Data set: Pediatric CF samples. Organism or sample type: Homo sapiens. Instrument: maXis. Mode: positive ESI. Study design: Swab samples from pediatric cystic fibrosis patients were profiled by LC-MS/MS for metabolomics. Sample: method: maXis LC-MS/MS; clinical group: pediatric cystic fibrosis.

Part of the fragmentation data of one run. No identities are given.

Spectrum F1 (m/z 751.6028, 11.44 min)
#ProductMz | Intensity
167.1086 | 2.7
175.0298 | 2.4
184.1078 | 2.3
227.2005 | 11.8
261.1063 | 2.3
297.2226 | 2.4
309.2791 | 16.1
310.2791 | 6.9
311.2848 | 5.7
313.3160 | 2.4
318.1793 | 2.4
365.1290 | 2.9
495.3138 | 2.4
591.3796 | 2.7
748.5905 | 2.9
749.5424 | 2.6
749.5892 | 5.2
751.6066 | 100.0

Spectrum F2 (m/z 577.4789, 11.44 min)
#ProductMz | Intensity
133.1035 | 10.4
147.1174 | 9.0
148.1219 | 14.4
183.1034 | 18.5
204.1923 | 8.8
227.2017 | 100.0
228.1926 | 8.7
261.1073 | 17.3
277.1709 | 9.1
283.1723 | 14.2
319.2231 | 19.5
337.1027 | 47.4
339.1105 | 8.6
365.1378 | 17.3
574.4758 | 8.8
575.4159 | 19.5
575.4608 | 28.0
577.4745 | 94.8

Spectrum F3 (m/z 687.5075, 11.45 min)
#ProductMz | Intensity
401.2289 | 100.0
402.2309 | 22.2
403.2401 | 9.1
404.2402 | 4.5
684.5823 | 4.9
685.5031 | 72.6
687.5026 | 13.4

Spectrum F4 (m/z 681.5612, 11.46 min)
#ProductMz | Intensity
153.0935 | 6.9
223.1319 | 6.6
283.2580 | 7.3
297.1699 | 7.3
337.1036 | 38.7
338.1067 | 7.9
339.1088 | 4.8
343.2290 | 5.4
361.2404 | 9.5
362.2400 | 4.1
365.1361 | 100.0
366.1401 | 30.6
367.1457 | 4.4
379.2506 | 4.1
401.2308 | 24.4
679.5506 | 4.5
681.5620 | 79.4

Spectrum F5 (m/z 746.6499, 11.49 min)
#ProductMz | Intensity
309.2778 | 100.0
310.2792 | 21.4
331.2078 | 8.8
389.2560 | 10.3
438.2877 | 16.9
447.2940 | 15.8
467.3082 | 21.0
496.3314 | 15.8
496.8289 | 11.7
505.3389 | 9.6
525.3497 | 14.5
525.8477 | 8.4
554.8722 | 10.0
621.4274 | 8.2
679.4589 | 8.4
737.5010 | 15.9
743.5659 | 9.2
744.8434 | 56.4

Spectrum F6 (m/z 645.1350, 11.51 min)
#ProductMz | Intensity
117.0921 | 41.8
175.1311 | 56.3
233.1736 | 64.3
291.2212 | 29.8
302.7064 | 27.8
359.2162 | 25.0
387.2305 | 30.3
389.2470 | 26.1
438.2886 | 23.8
447.2937 | 46.1
467.3073 | 26.8
486.3138 | 23.3
505.3319 | 39.6
506.3275 | 20.4
563.3721 | 40.0
621.4210 | 44.8
622.4177 | 31.7
643.4816 | 100.0

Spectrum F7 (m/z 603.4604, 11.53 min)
#ProductMz | Intensity
291.1616 | 4.6
317.1696 | 7.3
319.1870 | 100.0
320.1922 | 21.9
365.1355 | 19.8
601.4348 | 5.5
601.4772 | 10.1
603.4585 | 26.4

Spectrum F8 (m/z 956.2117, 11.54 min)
#ProductMz | Intensity
117.0914 | 91.1
133.0853 | 45.8
157.1227 | 57.4
175.1334 | 100.0
215.1558 | 38.2
217.1851 | 28.2
233.1738 | 69.8
234.1760 | 27.1
264.1792 | 48.7
273.1846 | 44.0
389.2672 | 34.9
505.3360 | 49.4
679.4501 | 37.3
737.5064 | 28.8
795.5514 | 29.3
953.6907 | 27.9
954.6747 | 41.5
956.2111 | 67.8

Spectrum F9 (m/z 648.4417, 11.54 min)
#ProductMz | Intensity
337.1035 | 100.0
338.1058 | 12.4
389.2503 | 4.1
409.2704 | 4.8
447.2952 | 7.9
505.3366 | 5.3
648.4420 | 17.6

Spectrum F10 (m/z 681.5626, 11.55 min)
#ProductMz | Intensity
283.2629 | 4.6
284.2645 | 4.5
337.1039 | 46.9
338.1058 | 12.4
365.1352 | 100.0
366.1384 | 20.7
401.2297 | 6.8
679.5474 | 6.4
681.5639 | 75.8

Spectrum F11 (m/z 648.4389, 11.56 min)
#ProductMz | Intensity
157.1248 | 4.6
215.1433 | 6.3
337.1036 | 100.0
338.1057 | 10.3
389.2477 | 6.0
447.2913 | 7.5
505.3283 | 4.3
563.3784 | 4.1
621.4167 | 6.7
648.4401 | 13.2

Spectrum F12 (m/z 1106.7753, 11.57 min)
#ProductMz | Intensity
117.0923 | 38.0
175.1331 | 20.2
177.1113 | 15.2
186.1217 | 14.2
215.1445 | 16.4
273.1799 | 12.8
273.2012 | 20.0
282.1906 | 20.8
331.2308 | 13.9
413.3143 | 12.8
563.3729 | 18.0
854.6016 | 17.8
1103.2511 | 23.9
1103.3002 | 21.9
1103.7924 | 100.0
1104.3033 | 43.4
1104.7854 | 32.7
1106.7866 | 54.9

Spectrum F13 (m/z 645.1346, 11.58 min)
#ProductMz | Intensity
115.0754 | 38.1
117.0899 | 100.0
157.1031 | 38.7
157.1201 | 32.0
175.1307 | 67.4
215.1431 | 31.3
233.1753 | 93.0
244.1681 | 32.7
291.2169 | 57.7
389.2479 | 55.9
438.2852 | 27.7
447.2950 | 81.2
467.3035 | 31.4
503.3179 | 45.1
505.3381 | 54.6
563.3735 | 56.1
621.4233 | 90.2
643.4946 | 75.2

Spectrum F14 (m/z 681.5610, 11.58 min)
#ProductMz | Intensity
283.2622 | 4.9
337.1030 | 41.6
338.1043 | 11.4
365.1346 | 100.0
366.1351 | 22.0
679.5569 | 4.6
681.5617 | 77.6

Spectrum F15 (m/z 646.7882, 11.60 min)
#ProductMz | Intensity
117.0896 | 51.4
157.1216 | 29.4
175.1312 | 49.1
186.1212 | 30.6
233.1748 | 56.4
244.1643 | 30.8
273.1873 | 25.5
313.1979 | 27.9
337.1039 | 100.0
380.2429 | 29.7
389.2497 | 42.5
438.2797 | 30.9
447.2917 | 67.3
448.3007 | 31.3
505.3353 | 66.3
563.3721 | 51.8
621.4128 | 51.6
622.4186 | 28.2

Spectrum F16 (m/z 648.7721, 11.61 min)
#ProductMz | Intensity
117.0901 | 4.2
175.1329 | 6.4
215.1442 | 4.3
233.1738 | 6.8
313.1985 | 4.7
337.1026 | 100.0
338.1068 | 13.5
380.2465 | 4.5
389.2476 | 7.6
409.2614 | 4.2
438.2852 | 6.3
447.2884 | 8.8
467.3117 | 5.2
505.3303 | 4.9
563.3720 | 9.7
621.4170 | 8.4
648.7725 | 9.6

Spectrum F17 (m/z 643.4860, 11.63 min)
#ProductMz | Intensity
115.0760 | 49.0
117.0912 | 64.3
157.1238 | 43.9
175.1315 | 92.2
186.1219 | 38.6
233.1744 | 79.4
273.1854 | 24.8
291.2168 | 29.9
389.2485 | 56.2
447.2896 | 100.0
448.3003 | 23.5
505.3333 | 77.7
506.3367 | 28.4
563.3718 | 67.2
621.4199 | 67.2
622.4169 | 29.2
641.5106 | 21.8
643.4902 | 79.9

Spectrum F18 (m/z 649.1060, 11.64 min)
#ProductMz | Intensity
117.0900 | 4.7
233.1747 | 6.2
337.1032 | 100.0
338.1078 | 15.2
389.2488 | 6.3
438.7882 | 4.4
447.2928 | 7.0
505.3337 | 6.5
563.3760 | 7.3
621.4153 | 7.2
649.1117 | 6.3

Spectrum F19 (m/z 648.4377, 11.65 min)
#ProductMz | Intensity
117.0894 | 8.1
175.1323 | 5.7
186.1256 | 5.0
233.1772 | 6.4
291.2189 | 5.4
337.1041 | 100.0
338.1075 | 9.2
351.2238 | 4.2
389.2517 | 11.7
447.2924 | 16.8
505.3299 | 15.1
563.3748 | 7.9
621.4131 | 14.0
645.5042 | 4.4
648.4410 | 27.0

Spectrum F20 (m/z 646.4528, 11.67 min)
#ProductMz | Intensity
117.0918 | 70.3
157.1021 | 27.3
157.1222 | 27.1
175.1317 | 89.6
186.1233 | 47.2
215.1446 | 41.8
233.1746 | 71.8
244.1647 | 57.3
337.1025 | 41.4
380.2430 | 47.8
389.2491 | 76.6
409.2661 | 31.8
438.2878 | 37.2
447.2928 | 82.4
505.3344 | 100.0
506.3386 | 27.6
563.3759 | 78.4
621.4176 | 99.5

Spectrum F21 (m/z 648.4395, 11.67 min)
#ProductMz | Intensity
117.0919 | 9.1
175.1314 | 11.9
186.1238 | 10.2
233.1762 | 8.1
337.1037 | 100.0
338.1075 | 14.6
389.2461 | 15.1
409.2644 | 8.7
438.2828 | 5.7
447.2924 | 20.2
467.8056 | 5.2
496.3265 | 5.2
505.3311 | 11.9
563.3704 | 14.3
621.4168 | 10.7
645.4704 | 5.6
645.5023 | 5.6
648.4400 | 40.2

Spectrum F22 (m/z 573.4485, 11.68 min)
#ProductMz | Intensity
85.1031 | 4.6
111.0816 | 4.3
200.9563 | 4.1
227.1985 | 100.0
261.1451 | 19.5
262.1476 | 6.2
263.1575 | 4.0
283.2689 | 4.7
289.1384 | 4.7
291.1942 | 24.3
292.1978 | 4.2
311.2926 | 6.5
337.1002 | 19.8
365.1385 | 15.6
571.4309 | 8.1
573.4446 | 9.1

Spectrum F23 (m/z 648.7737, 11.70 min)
#ProductMz | Intensity
117.0902 | 6.8
175.1348 | 9.8
186.1238 | 10.2
233.1742 | 9.4
291.2169 | 5.6
313.1964 | 10.3
337.1029 | 100.0
338.1060 | 16.8
351.2260 | 6.0
389.2471 | 14.3
409.2655 | 9.1
438.2836 | 5.7
447.2922 | 19.5
467.3047 | 8.3
505.3272 | 13.0
563.3696 | 12.1
621.4155 | 11.6
648.7713 | 23.2

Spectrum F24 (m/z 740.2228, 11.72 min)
#ProductMz | Intensity
115.0766 | 34.9
117.0905 | 48.2
157.1239 | 30.9
175.1308 | 81.6
215.1435 | 25.6
233.1739 | 100.0
234.1812 | 40.5
291.2145 | 32.2
380.2442 | 24.2
389.2479 | 38.9
407.2996 | 24.2
447.2914 | 46.8
467.3089 | 24.2
505.3326 | 33.1
525.3458 | 25.6
563.3768 | 42.0
621.4230 | 58.7
737.5025 | 62.0

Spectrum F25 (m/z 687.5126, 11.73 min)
#ProductMz | Intensity
401.2292 | 100.0
402.2306 | 22.1
403.2385 | 17.4
404.2393 | 4.8
684.5499 | 5.7
685.5045 | 65.8
687.5068 | 18.1

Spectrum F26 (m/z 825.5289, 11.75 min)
#ProductMz | Intensity
79.0529 | 4.4
147.1183 | 6.1
227.1408 | 5.8
255.2307 | 11.5
283.2643 | 9.3
337.1033 | 100.0
338.1077 | 19.4
459.2813 | 4.5
468.8135 | 4.5
511.4121 | 51.7
512.4223 | 16.9
790.5611 | 4.7
802.8736 | 4.3
822.5585 | 6.8
822.6677 | 6.4
823.2299 | 4.6
823.5748 | 5.2
823.6207 | 5.4

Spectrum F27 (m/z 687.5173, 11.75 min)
#ProductMz | Intensity
247.1545 | 4.4
251.1603 | 4.6
283.2660 | 4.3
401.2282 | 100.0
402.2344 | 37.9
403.2419 | 28.4
684.5551 | 8.6
685.5007 | 80.4
685.5732 | 7.2
687.5193 | 34.5

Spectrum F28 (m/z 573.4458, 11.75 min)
#ProductMz | Intensity
227.1983 | 100.0
227.2865 | 8.1
228.2088 | 11.8
233.1136 | 49.0
234.1201 | 10.0
261.1101 | 22.4
261.1438 | 16.3
271.2236 | 7.9
291.1923 | 40.6
311.2912 | 8.2
337.1006 | 18.9
365.1352 | 15.4
401.2373 | 7.1
443.3513 | 6.9
457.3744 | 6.2
571.4344 | 8.1
571.4839 | 7.5
573.4531 | 43.9

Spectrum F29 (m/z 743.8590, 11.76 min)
#ProductMz | Intensity
117.0916 | 62.6
157.1253 | 28.6
175.1329 | 100.0
186.1211 | 30.2
233.1732 | 77.9
291.2169 | 43.7
337.1028 | 60.7
389.2517 | 47.4
438.2837 | 30.1
447.2896 | 58.0
467.3055 | 38.3
496.3312 | 26.2
505.3365 | 40.4
563.3751 | 54.9
621.4202 | 31.5
679.4586 | 26.7
737.5090 | 43.9
741.5690 | 34.9

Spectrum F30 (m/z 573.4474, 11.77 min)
#ProductMz | Intensity
149.1295 | 9.5
151.1111 | 5.7
227.1987 | 100.0
233.1133 | 48.4
234.1199 | 7.8
255.2300 | 9.1
257.1878 | 6.5
261.1104 | 7.4
261.1440 | 13.9
262.1524 | 5.9
283.2595 | 10.9
287.1573 | 9.1
291.1918 | 55.7
292.1941 | 9.1
337.1048 | 30.3
365.1367 | 6.2
405.3490 | 7.5
573.4470 | 78.1
